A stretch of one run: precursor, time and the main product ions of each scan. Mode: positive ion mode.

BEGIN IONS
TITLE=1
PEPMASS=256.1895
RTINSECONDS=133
93.072 6
103.043 5
117.067 5
123.038 6
123.117 3
126.092 4
127.038 6
130.082 5
133.100 3
145.048 8
152.111 6
163.125 5
167.034 5
173.988 11
178.164 7
180.067 5
181.069 4
184.041 4
192.067 4
193.139 12
197.131 8
209.099 5
211.117 3
211.155 4
220.170 8
222.037 5
229.090 4
232.049 6
232.070 4
237.102 3
238.173 7
239.026 4
239.099 6
239.167 4
240.187 4
256.191 100
END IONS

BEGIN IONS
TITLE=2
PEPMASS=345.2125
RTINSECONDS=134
95.889 33
116.070 35
126.053 42
127.084 62
129.112 32
130.089 28
133.025 30
140.029 28
167.077 32
177.108 34
186.122 59
187.086 39
192.070 38
193.074 100
194.081 28
195.090 30
202.796 37
211.087 58
214.120 36
215.115 63
215.136 38
218.084 34
228.129 39
235.088 37
249.112 34
255.056 36
265.094 37
275.075 37
283.101 37
285.083 34
293.088 44
297.185 57
301.122 56
329.115 55
341.238 37
345.212 40
END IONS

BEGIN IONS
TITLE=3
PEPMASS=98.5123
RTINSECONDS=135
87.005 100
90.988 9
95.013 21
96.009 23
96.024 14
END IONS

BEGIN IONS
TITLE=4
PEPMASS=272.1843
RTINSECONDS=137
86.097 34
107.049 30
123.117 12
137.004 13
138.094 14
142.102 14
151.077 14
155.076 13
155.120 11
160.103 10
163.148 11
168.035 13
168.137 20
169.037 11
171.032 11
171.126 12
184.129 17
185.109 31
189.099 13
189.132 28
191.069 12
197.083 11
206.114 11
207.089 14
207.146 21
208.136 10
209.128 14
219.059 10
237.114 23
250.161 11
253.143 13
258.168 11
260.127 11
270.168 28
272.186 100
END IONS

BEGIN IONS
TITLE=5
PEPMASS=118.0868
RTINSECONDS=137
90.947 13
118.083 100
END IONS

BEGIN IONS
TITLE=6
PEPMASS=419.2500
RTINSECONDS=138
86.097 46
136.078 22
144.093 18
159.074 20
161.091 30
162.076 16
171.077 41
173.133 28
185.126 18
187.051 20
187.105 15
189.039 15
189.088 55
199.144 17
201.125 24
217.125 29
231.168 72
242.144 21
250.075 15
255.037 15
265.048 20
270.097 17
270.146 100
271.150 24
273.137 19
288.151 47
298.136 24
300.140 15
303.132 19
339.088 17
372.201 19
412.148 16
417.155 32
417.215 35
417.245 31
419.245 78
END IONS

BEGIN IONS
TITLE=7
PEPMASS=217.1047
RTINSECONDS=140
75.045 10
86.095 9
102.090 9
127.087 11
131.088 11
132.955 13
134.042 14
144.079 10
150.969 7
155.973 28
163.009 9
173.954 6
173.982 16
187.135 9
192.979 11
195.020 8
208.175 8
212.070 7
213.004 9
217.104 100
END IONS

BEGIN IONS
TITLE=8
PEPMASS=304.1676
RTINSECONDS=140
86.096 16
90.052 10
119.069 11
120.093 22
121.100 10
129.105 16
132.078 20
143.087 13
158.086 10
159.094 67
160.071 14
161.090 12
170.060 14
171.115 20
173.125 16
181.153 15
188.070 22
201.120 11
203.144 15
205.094 30
209.164 10
232.099 13
250.849 20
255.148 19
258.117 11
258.152 10
273.081 10
276.067 10
287.139 36
287.200 11
288.132 25
292.107 14
292.817 11
302.145 11
302.180 17
304.169 100
END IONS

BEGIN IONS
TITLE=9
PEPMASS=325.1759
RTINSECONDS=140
84.082 8
86.094 18
105.069 8
110.072 13
112.085 8
118.069 8
125.076 8
126.035 9
133.102 13
136.075 13
138.067 8
141.062 12
154.084 10
160.040 9
166.069 9
176.091 8
177.070 9
179.070 9
182.953 8
193.159 17
221.099 8
225.124 16
228.090 9
233.059 9
238.224 12
267.144 12
269.210 10
280.948 9
291.101 8
293.051 10
299.203 13
307.045 9
315.157 11
315.669 8
323.160 23
325.177 100
END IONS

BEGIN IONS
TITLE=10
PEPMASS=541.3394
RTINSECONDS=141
129.101 4
129.137 3
130.065 2
132.061 3
136.070 3
155.119 3
163.074 3
191.071 44
192.075 9
200.145 3
206.120 3
212.175 2
247.142 4
248.128 6
255.160 3
269.124 3
277.191 2
288.116 3
297.812 2
303.168 2
319.202 2
344.157 3
360.233 2
362.241 4
377.156 3
377.256 7
378.259 4
390.167 3
467.254 3
493.261 3
498.504 3
507.503 3
538.276 4
539.274 3
539.324 3
541.335 100
END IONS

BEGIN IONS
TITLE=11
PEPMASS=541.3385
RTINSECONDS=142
86.095 2
112.113 2
129.136 5
151.075 8
153.099 2
163.075 7
175.112 2
191.071 42
192.071 5
192.106 2
193.076 2
205.098 2
247.142 2
248.126 4
282.144 3
294.213 3
303.171 5
304.173 2
319.202 2
332.190 3
360.227 3
362.243 3
377.145 2
377.253 18
378.258 4
441.198 2
458.268 3
498.502 4
498.995 2
507.250 2
507.503 3
509.993 3
539.175 2
539.239 7
539.319 3
541.337 100
END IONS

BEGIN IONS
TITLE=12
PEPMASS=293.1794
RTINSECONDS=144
85.085 12
129.103 12
131.130 12
132.101 14
139.081 12
149.078 12
153.111 14
157.040 12
161.061 27
169.060 15
174.050 22
176.068 18
177.140 13
189.057 16
195.079 12
196.024 13
209.054 12
228.163 12
236.009 13
237.143 14
238.173 12
239.168 13
245.087 13
246.054 16
246.091 12
249.123 17
255.099 17
264.157 12
269.123 12
269.993 12
271.140 15
275.135 12
282.065 17
284.094 22
286.177 16
293.182 100
END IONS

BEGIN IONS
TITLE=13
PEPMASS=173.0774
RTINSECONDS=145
105.092 5
116.068 6
128.107 6
131.923 7
132.089 5
132.953 6
133.103 5
146.060 93
149.940 5
155.970 8
157.029 8
167.016 14
169.215 3
171.047 9
173.079 100
END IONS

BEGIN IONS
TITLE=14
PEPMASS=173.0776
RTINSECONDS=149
89.956 9
90.947 11
117.067 8
121.010 7
122.015 7
128.106 6
131.930 13
139.019 10
146.058 39
149.002 7
149.941 10
150.007 25
150.969 10
151.043 4
167.967 9
173.077 100
END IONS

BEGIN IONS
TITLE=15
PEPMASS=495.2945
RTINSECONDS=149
129.107 6
145.027 7
166.084 6
169.134 7
173.108 11
182.113 6
221.954 6
223.079 6
225.088 11
231.098 7
247.313 7
251.069 12
259.089 9
265.085 39
266.092 7
270.099 7
279.130 6
284.120 6
284.167 6
292.319 6
300.076 6
312.142 6
321.169 6
341.059 6
345.213 6
397.177 7
420.204 6
452.253 6
464.256 7
466.269 10
478.275 6
492.212 9
492.992 6
493.196 7
493.283 71
495.300 100
END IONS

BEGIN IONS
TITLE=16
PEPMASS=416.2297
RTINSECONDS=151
76.041 9
86.095 32
97.026 7
123.117 10
125.069 7
133.084 12
145.099 8
177.100 8
186.117 7
199.925 8
201.123 9
202.107 38
215.140 9
216.124 71
228.177 11
232.066 8
236.890 7
250.137 9
267.086 9
268.168 8
284.162 7
286.134 10
299.149 8
300.189 11
323.066 8
333.226 9
345.169 8
349.092 11
365.190 9
377.104 7
390.169 9
398.108 9
399.261 8
414.114 7
414.238 7
416.230 100
END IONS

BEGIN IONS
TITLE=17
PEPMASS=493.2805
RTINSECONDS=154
120.053 6
120.084 4
123.118 4
136.072 4
155.119 24
162.086 4
165.875 4
168.063 5
169.058 5
169.133 5
227.107 4
229.204 4
244.009 5
251.100 4
252.070 4
253.083 4
253.126 8
262.106 5
265.087 33
266.088 5
357.205 4
359.188 4
370.245 4
409.225 7
412.154 5
414.181 4
464.246 6
472.169 4
476.250 5
477.256 4
490.254 5
490.485 4
491.192 5
491.234 6
491.271 6
493.278 100
END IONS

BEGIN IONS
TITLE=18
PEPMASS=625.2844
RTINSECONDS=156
86.096 11
120.082 12
127.055 5
162.091 6
186.965 6
201.119 6
207.113 43
208.115 11
209.127 5
223.111 5
235.102 6
236.108 6
245.142 7
245.936 13
285.951 5
287.938 5
292.125 8
303.052 5
320.135 11
331.952 5
360.116 6
361.159 5
373.180 7
389.152 9
407.155 13
425.769 5
455.983 5
477.985 7
520.216 6
581.226 6
606.270 6
622.029 100
622.207 6
623.041 24
623.308 7
625.279 36
END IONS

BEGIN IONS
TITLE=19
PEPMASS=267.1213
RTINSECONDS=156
86.097 4
87.045 7
110.880 9
112.088 4
113.964 6
118.062 5
121.061 5
123.115 6
129.102 5
130.064 4
132.046 8
133.066 7
135.094 6
145.051 5
153.021 4
156.079 4
162.112 6
163.074 8
178.049 6
179.011 4
184.860 7
185.099 6
190.813 5
194.066 6
202.107 5
203.046 6
222.081 5
229.131 7
244.099 5
245.044 4
248.092 4
250.075 6
251.098 6
253.112 4
254.018 4
267.120 100
END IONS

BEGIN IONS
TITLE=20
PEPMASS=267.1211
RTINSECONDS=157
102.092 11
116.072 9
120.079 14
122.104 12
123.044 9
123.117 15
132.008 9
132.085 12
136.107 9
146.110 15
149.096 9
161.040 15
166.122 9
177.021 12
180.112 11
186.050 14
205.102 10
213.091 11
220.139 15
221.153 10
223.025 9
226.126 9
227.160 14
235.781 10
241.033 11
244.950 17
245.159 9
248.165 14
249.137 15
254.140 9
258.159 9
258.177 12
259.038 10
265.093 9
265.144 12
267.121 100
END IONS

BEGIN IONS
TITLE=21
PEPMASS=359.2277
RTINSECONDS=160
86.098 35
87.055 16
116.063 17
120.082 32
132.101 26
133.031 17
135.046 17
140.030 14
143.133 15
175.077 18
194.144 26
200.139 100
201.119 19
202.103 15
211.132 16
213.129 14
213.151 18
215.116 16
215.134 14
228.132 73
229.115 18
241.035 19
258.116 23
259.044 15
263.147 17
278.110 25
295.687 16
295.799 19
311.137 15
337.033 17
341.089 15
343.138 15
355.965 18
357.215 21
357.396 18
359.228 55
END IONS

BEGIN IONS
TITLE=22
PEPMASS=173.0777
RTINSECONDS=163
114.086 10
131.928 10
131.977 6
136.039 10
144.976 8
145.097 8
149.938 16
150.011 22
153.032 8
160.059 10
167.014 11
167.979 8
171.016 7
173.078 100
END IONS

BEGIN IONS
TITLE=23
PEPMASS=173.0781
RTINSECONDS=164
88.010 11
97.058 12
104.009 10
111.942 13
121.014 9
129.993 12
130.130 14
130.989 14
131.927 21
132.001 9
132.958 10
139.019 17
149.001 10
149.941 52
150.970 10
153.979 10
155.973 12
156.977 15
167.954 12
170.057 16
173.080 100
END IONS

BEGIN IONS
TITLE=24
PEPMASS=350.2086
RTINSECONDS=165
101.022 10
121.101 9
123.112 17
128.038 10
145.050 11
149.057 11
159.084 10
164.069 9
171.112 10
185.078 9
189.126 20
202.108 12
216.126 18
230.026 10
231.122 11
241.049 9
243.059 13
243.142 26
248.145 24
249.161 9
250.157 16
254.197 10
262.092 9
266.152 10
273.085 14
277.194 18
281.085 9
304.107 9
307.219 11
318.659 12
331.659 9
333.155 11
345.020 12
348.122 13
348.234 11
350.209 100
END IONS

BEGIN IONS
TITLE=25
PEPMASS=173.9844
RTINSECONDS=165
90.057 46
100.074 46
119.082 36
127.076 41
132.956 20
150.017 79
150.969 71
151.937 46
155.969 36
157.107 45
173.983 100
END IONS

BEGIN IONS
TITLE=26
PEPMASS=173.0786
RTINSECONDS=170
90.896 5
121.004 4
131.106 8
132.027 11
134.010 7
149.940 8
149.960 7
153.984 9
155.974 9
160.055 12
167.011 7
173.079 100
END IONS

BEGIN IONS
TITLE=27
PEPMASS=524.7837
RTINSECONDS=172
125.070 29
129.101 43
130.061 19
136.075 71
151.075 20
159.093 29
171.149 21
175.120 25
199.143 93
202.111 20
230.109 23
233.122 26
239.983 21
256.144 38
300.159 33
344.186 41
362.202 39
363.211 29
405.221 20
418.904 26
425.715 83
426.221 25
434.729 20
437.247 23
439.147 19
445.727 24
455.500 19
458.134 20
498.491 30
507.504 28
515.755 21
517.253 23
522.200 24
522.281 21
523.162 22
524.780 100
END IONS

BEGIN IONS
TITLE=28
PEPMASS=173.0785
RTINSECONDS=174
88.012 12
111.985 11
113.930 17
117.018 11
148.021 15
149.938 12
155.072 10
155.974 21
157.109 11
167.013 8
167.954 11
173.076 100
END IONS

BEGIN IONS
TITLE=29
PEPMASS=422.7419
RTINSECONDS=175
86.097 24
120.079 16
147.110 13
151.986 17
181.053 21
181.122 13
187.110 19
199.142 13
201.124 100
210.014 12
216.065 12
216.098 12
219.149 16
229.118 56
230.123 12
242.188 12
244.090 25
270.201 14
271.148 16
271.177 13
283.017 11
290.123 12
292.089 11
293.077 14
329.137 14
337.124 12
351.223 12
364.148 13
377.123 16
382.069 11
388.755 13
420.184 18
420.238 25
421.189 12
421.231 29
422.747 44
END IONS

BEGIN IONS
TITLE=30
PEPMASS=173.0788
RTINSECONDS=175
83.928 6
118.088 6
121.005 8
127.997 6
132.006 6
137.061 5
150.013 12
155.978 12
157.119 4
159.050 6
173.079 100
END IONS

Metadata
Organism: Mus musculus
Instrument: maXis
Preparation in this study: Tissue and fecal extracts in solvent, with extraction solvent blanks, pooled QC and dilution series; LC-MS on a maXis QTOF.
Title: CalTech murine model autism study
